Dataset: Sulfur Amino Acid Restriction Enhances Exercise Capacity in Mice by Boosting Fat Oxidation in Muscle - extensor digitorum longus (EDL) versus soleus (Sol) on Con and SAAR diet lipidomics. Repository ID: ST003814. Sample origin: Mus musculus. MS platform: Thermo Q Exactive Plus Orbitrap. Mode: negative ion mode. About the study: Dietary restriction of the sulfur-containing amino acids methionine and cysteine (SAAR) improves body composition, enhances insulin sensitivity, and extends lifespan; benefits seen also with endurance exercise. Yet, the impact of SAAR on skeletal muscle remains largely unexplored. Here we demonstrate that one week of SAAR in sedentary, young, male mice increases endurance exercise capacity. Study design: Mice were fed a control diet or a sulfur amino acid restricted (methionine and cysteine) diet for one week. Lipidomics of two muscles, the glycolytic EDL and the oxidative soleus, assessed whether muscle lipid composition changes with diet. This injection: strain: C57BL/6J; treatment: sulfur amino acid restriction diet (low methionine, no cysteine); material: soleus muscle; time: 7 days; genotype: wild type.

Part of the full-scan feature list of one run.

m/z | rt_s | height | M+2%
497.385 | 524 | 1.3e5 | -
365.234 | 524 | 6.3e4 | -
276.161 | 524 | 3.3e4 | -
311.202 | 524 | 2.1e4 | -
538.353 | 524 | 2.1e4 | -
465.359 | 524 | 1.9e4 | -
473.342 | 524 | 1.8e4 | -
353.174 | 525 | 6.7e4 | -
382.224 | 525 | 5.3e4 | -
355.228 | 525 | 4.3e4 | -
585.218 | 525 | 2.9e4 | -
568.363 | 525 | 2.7e4 | -
280.237 | 525 | 2.1e4 | -
675.990 | 525 | 1.8e4 | -
383.317 | 527 | 1.7e5 | -
380.224 | 527 | 9.6e4 | -
391.253 | 527 | 6.0e4 | -
333.221 | 527 | 4.3e4 | -
530.370 | 527 | 2.5e4 | -
429.286 | 527 | 2.3e4 | -
658.502 | 527 | 2.2e4 | -
377.234 | 528 | 2.0e5 | -
486.380 | 528 | 1.2e5 | -
281.174 | 528 | 5.8e4 | -
430.054 | 528 | 4.7e4 | -
200.174 | 528 | 4.4e4 | -
655.528 | 528 | 4.1e4 | -
275.166 | 528 | 2.5e4 | -
401.231 | 528 | 2.2e4 | -
223.021 | 528 | 2.1e4 | -
426.359 | 528 | 1.9e4 | -
343.192 | 528 | 1.8e4 | -
221.082 | 528 | 1.7e4 | -
467.375 | 530 | 1.3e5 | -
351.216 | 530 | 8.6e4 | -
458.086 | 530 | 6.0e4 | 87
423.349 | 530 | 5.6e4 | -
432.051 | 530 | 4.1e4 | -
410.327 | 530 | 3.7e4 | -
225.223 | 530 | 3.7e4 | -
479.256 | 530 | 2.2e4 | -
701.334 | 530 | 1.9e4 | -
237.186 | 531 | 8.4e4 | -
350.307 | 531 | 2.6e4 | -
546.933 | 531 | 2.4e4 | -
711.009 | 531 | 2.1e4 | -
386.092 | 533 | 1.4e5 | 30
439.380 | 533 | 8.6e4 | -
304.168 | 533 | 3.7e4 | -
548.930 | 533 | 2.2e4 | -
540.243 | 534 | 1.4e5 | 38
567.262 | 534 | 9.3e4 | -
347.153 | 534 | 4.1e4 | -
436.284 | 534 | 3.6e4 | -
567.428 | 534 | 3.5e4 | -
435.311 | 534 | 3.0e4 | -
278.177 | 534 | 2.6e4 | -
502.375 | 534 | 2.2e4 | -
371.223 | 534 | 1.9e4 | -
388.156 | 536 | 8.6e4 | -
312.255 | 536 | 1.9e4 | -
777.629 | 536 | 1.8e4 | -
462.080 | 536 | 1.7e4 | -
291.197 | 537 | 2.1e4 | -
379.083 | 537 | 2.1e4 | -
355.205 | 538 | 5.0e4 | -
309.280 | 538 | 4.8e4 | -
437.209 | 538 | 3.0e4 | -
512.395 | 538 | 2.5e4 | -
447.065 | 540 | 3.5e4 | -
250.153 | 540 | 1.7e4 | -
327.191 | 540 | 1.7e4 | -
507.085 | 541 | 8.0e4 | -
671.417 | 541 | 6.6e4 | -
289.218 | 541 | 5.5e4 | -
240.059 | 541 | 5.1e4 | -
575.107 | 541 | 3.3e4 | -
642.139 | 541 | 3.2e4 | -
297.082 | 541 | 2.3e4 | -
206.906 | 541 | 1.7e4 | -
685.397 | 543 | 1.9e5 | 9
571.112 | 543 | 1.7e5 | 71
224.028 | 543 | 1.7e5 | -
313.079 | 543 | 1.5e5 | -
367.322 | 543 | 1.5e5 | -
598.131 | 543 | 9.5e4 | 29
297.048 | 543 | 9.2e4 | -
355.286 | 543 | 8.6e4 | -
461.268 | 543 | 5.5e4 | -
397.333 | 543 | 4.6e4 | -
353.232 | 543 | 4.5e4 | -
241.057 | 543 | 4.3e4 | -
721.374 | 543 | 4.2e4 | -
295.170 | 543 | 3.7e4 | -
748.393 | 543 | 3.2e4 | -
314.078 | 543 | 2.9e4 | -
343.286 | 543 | 1.9e4 | -
315.197 | 544 | 1.8e5 | -
343.228 | 544 | 5.2e4 | -
396.093 | 544 | 3.0e4 | -
293.140 | 544 | 2.0e4 | -
403.198 | 544 | 1.7e4 | -
239.202 | 546 | 1.3e5 | -
351.291 | 546 | 7.1e4 | -
449.364 | 546 | 3.8e4 | -
488.287 | 546 | 3.3e4 | -
462.299 | 546 | 2.3e4 | -
449.327 | 547 | 3.4e4 | -
583.459 | 547 | 2.4e4 | -
453.205 | 547 | 1.7e4 | -
327.254 | 549 | 9.4e4 | -
455.375 | 549 | 4.6e4 | -
405.268 | 549 | 1.9e4 | -
597.474 | 549 | 1.9e4 | -
225.186 | 550 | 2.0e5 | -
317.213 | 550 | 1.6e5 | -
437.364 | 550 | 6.2e4 | -
297.870 | 550 | 3.6e4 | -
465.395 | 550 | 3.1e4 | -
425.219 | 550 | 2.2e4 | -
355.229 | 550 | 2.0e4 | -
301.202 | 550 | 1.9e4 | -
425.292 | 550 | 1.9e4 | -
485.397 | 552 | 9.9e4 | -
664.382 | 552 | 7.4e4 | -
508.341 | 552 | 4.8e4 | -
448.320 | 552 | 4.6e4 | -
249.186 | 552 | 2.2e4 | -
340.294 | 552 | 2.2e4 | -
440.383 | 552 | 2.1e4 | -
443.302 | 552 | 1.9e4 | -
341.270 | 553 | 8.2e4 | -
383.354 | 553 | 7.3e4 | -
469.390 | 553 | 5.6e4 | -
558.334 | 553 | 3.4e4 | -
326.270 | 553 | 2.8e4 | -
516.391 | 553 | 2.0e4 | -
453.396 | 555 | 5.0e4 | -
223.020 | 555 | 2.0e4 | -
595.459 | 555 | 1.9e4 | -
484.306 | 556 | 4.7e4 | -
495.406 | 556 | 4.6e4 | -
483.406 | 556 | 4.0e4 | -
461.292 | 556 | 3.1e4 | -
863.067 | 556 | 1.9e4 | -
289.034 | 556 | 1.8e4 | -
755.653 | 558 | 1.4e5 | -
379.322 | 558 | 1.1e5 | -
413.291 | 558 | 7.2e4 | -
731.609 | 558 | 6.4e4 | 41
413.210 | 558 | 4.9e4 | -
458.028 | 558 | 4.1e4 | -
284.231 | 558 | 2.6e4 | -
212.911 | 558 | 1.8e4 | -
219.176 | 559 | 1.7e5 | -
325.275 | 559 | 1.5e5 | -
379.189 | 559 | 1.0e5 | -
387.027 | 559 | 8.8e4 | -
309.186 | 559 | 8.4e4 | -
437.291 | 559 | 7.7e4 | -
758.628 | 559 | 5.9e4 | -
460.025 | 559 | 4.0e4 | -
358.297 | 559 | 2.7e4 | -
463.380 | 559 | 2.4e4 | -
287.150 | 559 | 1.8e4 | -
437.268 | 561 | 7.6e4 | -
299.223 | 561 | 7.2e4 | -
417.313 | 561 | 4.9e4 | -
471.333 | 561 | 2.5e4 | -
335.260 | 561 | 2.3e4 | -
489.249 | 561 | 2.0e4 | -
439.265 | 561 | 1.9e4 | -
480.310 | 562 | 1.2e5 | -
875.583 | 562 | 6.9e4 | 24
463.341 | 562 | 4.3e4 | -
542.179 | 562 | 3.3e4 | -
544.176 | 562 | 3.1e4 | -
857.627 | 562 | 2.2e4 | -
427.355 | 564 | 9.7e4 | -
430.329 | 564 | 3.9e4 | -
403.310 | 564 | 3.8e4 | -
431.337 | 564 | 3.1e4 | -
534.303 | 564 | 2.1e4 | -
384.113 | 564 | 1.9e4 | -
275.202 | 565 | 8.4e4 | -
263.202 | 565 | 3.5e4 | -
536.213 | 565 | 3.0e4 | -
670.408 | 565 | 2.5e4 | -
807.452 | 565 | 2.3e4 | -
395.244 | 566 | 8.7e4 | -
220.147 | 566 | 7.2e4 | -
449.255 | 566 | 4.8e4 | -
764.424 | 566 | 3.5e4 | -
535.437 | 566 | 2.2e4 | -
737.403 | 568 | 4.5e4 | -
433.317 | 568 | 3.7e4 | -
235.170 | 568 | 2.7e4 | -
419.315 | 568 | 2.6e4 | -
237.165 | 569 | 1.8e5 | -
273.186 | 569 | 1.0e5 | -
239.181 | 569 | 9.4e4 | -
369.301 | 569 | 8.0e4 | -
446.028 | 569 | 7.0e4 | -
449.192 | 569 | 6.4e4 | -
326.278 | 569 | 3.6e4 | -
253.160 | 569 | 3.4e4 | -
361.275 | 569 | 2.9e4 | -
403.198 | 569 | 2.5e4 | -
692.960 | 569 | 2.4e4 | -
401.291 | 569 | 2.2e4 | -
357.265 | 569 | 2.0e4 | -
451.379 | 571 | 1.9e5 | -
691.399 | 571 | 1.9e5 | 42
718.417 | 571 | 1.5e5 | -
695.312 | 571 | 1.5e5 | -
383.317 | 571 | 8.5e4 | -
397.369 | 571 | 8.3e4 | -
448.025 | 571 | 6.3e4 | -
313.275 | 571 | 6.1e4 | -
497.421 | 571 | 3.8e4 | -
265.217 | 571 | 3.7e4 | -
393.338 | 571 | 3.3e4 | -
327.190 | 571 | 1.9e4 | -
300.373 | 572 | 1.5e5 | -
943.583 | 572 | 1.2e5 | -
539.431 | 572 | 1.1e5 | -
520.054 | 572 | 1.1e5 | -
607.377 | 572 | 1.1e5 | -
439.163 | 572 | 1.0e5 | -
785.398 | 572 | 1.0e5 | -
477.082 | 572 | 9.4e4 | -
475.081 | 572 | 8.8e4 | -
251.202 | 572 | 7.8e4 | -
497.168 | 572 | 7.2e4 | -
471.083 | 572 | 7.1e4 | -
473.165 | 572 | 6.8e4 | -
522.051 | 572 | 6.6e4 | -
221.889 | 572 | 6.0e4 | -
474.040 | 572 | 5.5e4 | -
481.243 | 572 | 5.3e4 | -
476.082 | 572 | 5.2e4 | -
363.215 | 572 | 4.8e4 | -
288.995 | 572 | 4.5e4 | -
553.447 | 572 | 4.3e4 | -
847.485 | 572 | 4.3e4 | -
323.221 | 572 | 4.2e4 | -
411.215 | 572 | 3.9e4 | -
514.324 | 572 | 3.8e4 | -
301.129 | 572 | 3.4e4 | -
611.412 | 572 | 2.1e4 | -
455.338 | 572 | 2.0e4 | -
263.129 | 572 | 1.9e4 | -
663.968 | 572 | 1.9e4 | -
565.448 | 572 | 1.9e4 | -
703.396 | 574 | 1.9e5 | -
464.036 | 574 | 1.8e5 | -
528.182 | 574 | 1.8e5 | -
727.515 | 574 | 1.7e5 | -
393.205 | 574 | 1.7e5 | -
300.039 | 574 | 1.6e5 | -
999.812 | 574 | 1.4e5 | -
509.421 | 574 | 1.3e5 | -
377.214 | 574 | 8.7e4 | -
433.332 | 574 | 8.2e4 | -
435.178 | 574 | 7.7e4 | -
439.196 | 574 | 7.7e4 | -
633.392 | 574 | 7.4e4 | -
675.390 | 574 | 6.3e4 | -
664.965 | 574 | 6.3e4 | -
259.119 | 574 | 6.0e4 | -
679.351 | 574 | 5.9e4 | -
219.892 | 574 | 5.9e4 | -
473.311 | 574 | 5.4e4 | -
479.084 | 574 | 5.1e4 | -
665.965 | 574 | 5.0e4 | -
525.416 | 574 | 4.8e4 | -
349.275 | 574 | 4.8e4 | -
458.048 | 574 | 4.6e4 | -
397.178 | 574 | 4.5e4 | -
399.127 | 574 | 3.9e4 | -
237.113 | 574 | 3.8e4 | -
315.181 | 574 | 3.8e4 | -
413.155 | 574 | 1.9e4 | -
551.432 | 574 | 1.8e4 | -
445.244 | 574 | 1.7e4 | -
479.283 | 575 | 7.8e4 | -
627.214 | 575 | 7.7e4 | -
474.082 | 575 | 6.4e4 | -
724.275 | 575 | 6.3e4 | -
472.043 | 575 | 6.1e4 | -
641.318 | 575 | 5.7e4 | -
521.166 | 575 | 5.7e4 | -
325.166 | 575 | 5.0e4 | -
466.182 | 575 | 4.7e4 | -
603.169 | 575 | 3.5e4 | -
245.984 | 575 | 3.5e4 | -
283.156 | 575 | 3.4e4 | -
253.108 | 575 | 2.0e4 | -
376.218 | 575 | 1.9e4 | -
425.364 | 576 | 1.7e5 | -
213.077 | 576 | 4.3e4 | -
481.390 | 576 | 3.8e4 | -
466.283 | 576 | 2.8e4 | -
430.354 | 578 | 1.1e5 | -
540.435 | 578 | 4.6e4 | -
214.145 | 578 | 2.4e4 | -
439.343 | 578 | 2.1e4 | -
613.427 | 579 | 8.7e4 | -
572.417 | 579 | 6.0e4 | -
571.385 | 579 | 4.7e4 | -
243.899 | 579 | 4.0e4 | -
340.294 | 579 | 3.4e4 | -
395.316 | 579 | 3.1e4 | -
271.155 | 579 | 2.8e4 | -
291.160 | 579 | 2.8e4 | -
325.238 | 579 | 2.6e4 | -
635.409 | 581 | 2.0e5 | -
465.280 | 581 | 1.0e5 | -
457.318 | 581 | 8.7e4 | -
489.097 | 581 | 5.8e4 | -
490.099 | 581 | 4.4e4 | -
512.440 | 581 | 3.8e4 | -
287.114 | 581 | 3.8e4 | -
609.474 | 581 | 3.6e4 | -
355.322 | 581 | 3.4e4 | -
688.967 | 581 | 3.4e4 | -
379.082 | 581 | 3.0e4 | -
627.443 | 582 | 2.0e5 | -
478.052 | 582 | 1.5e5 | -
451.252 | 582 | 1.4e5 | -
542.198 | 582 | 1.3e5 | -
559.227 | 582 | 1.2e5 | -
741.532 | 582 | 1.0e5 | -
534.070 | 582 | 8.6e4 | -
748.585 | 582 | 7.7e4 | -
453.181 | 582 | 7.5e4 | -
511.437 | 582 | 6.9e4 | -
641.230 | 582 | 6.3e4 | -
731.427 | 582 | 6.1e4 | -
488.098 | 582 | 5.8e4 | -
721.564 | 582 | 5.6e4 | -
493.299 | 582 | 5.5e4 | -
465.395 | 582 | 5.5e4 | -
689.407 | 582 | 5.0e4 | -
485.099 | 582 | 4.7e4 | -
535.182 | 582 | 4.4e4 | -
752.308 | 582 | 4.0e4 | -
377.231 | 582 | 4.0e4 | -
754.306 | 582 | 3.9e4 | -
472.063 | 582 | 3.9e4 | -
423.222 | 582 | 3.6e4 | -
655.334 | 582 | 3.6e4 | -
331.140 | 582 | 3.2e4 | -
487.182 | 582 | 2.9e4 | -
243.087 | 582 | 2.8e4 | -
623.489 | 582 | 2.7e4 | -
223.886 | 582 | 2.6e4 | -
427.307 | 584 | 1.1e5 | -
481.427 | 584 | 8.8e4 | -
643.495 | 584 | 7.8e4 | -
216.880 | 584 | 7.2e4 | -
531.430 | 584 | 7.2e4 | -
469.353 | 584 | 4.3e4 | -
804.576 | 584 | 3.0e4 | -
311.296 | 584 | 2.4e4 | -
215.010 | 584 | 2.4e4 | -
558.449 | 585 | 9.3e4 | -
555.476 | 585 | 8.2e4 | -
379.247 | 585 | 8.0e4 | -
923.377 | 585 | 7.8e4 | -
314.078 | 585 | 7.4e4 | -
458.086 | 585 | 7.1e4 | -
649.126 | 585 | 6.0e4 | -
315.075 | 585 | 5.5e4 | -
563.409 | 585 | 5.3e4 | -
541.426 | 585 | 4.4e4 | -
713.597 | 585 | 3.8e4 | -
301.145 | 585 | 3.2e4 | -
544.422 | 585 | 3.1e4 | -
388.285 | 585 | 2.3e4 | -
232.925 | 585 | 2.2e4 | -
389.291 | 587 | 1.8e5 | -
289.217 | 587 | 1.1e5 | -
239.060 | 587 | 1.1e5 | -
460.082 | 587 | 6.6e4 | -
740.617 | 587 | 5.4e4 | -
655.159 | 587 | 3.9e4 | -
224.028 | 587 | 3.7e4 | -
843.593 | 587 | 2.8e4 | -
379.322 | 587 | 2.2e4 | -
737.641 | 588 | 6.2e4 | -
391.208 | 588 | 5.8e4 | -
229.108 | 588 | 4.0e4 | -
464.314 | 588 | 3.1e4 | -
267.124 | 588 | 2.6e4 | -
251.202 | 588 | 2.3e4 | -
333.229 | 589 | 6.4e4 | -
297.171 | 589 | 3.2e4 | -
471.332 | 589 | 3.1e4 | -
202.903 | 589 | 3.1e4 | -
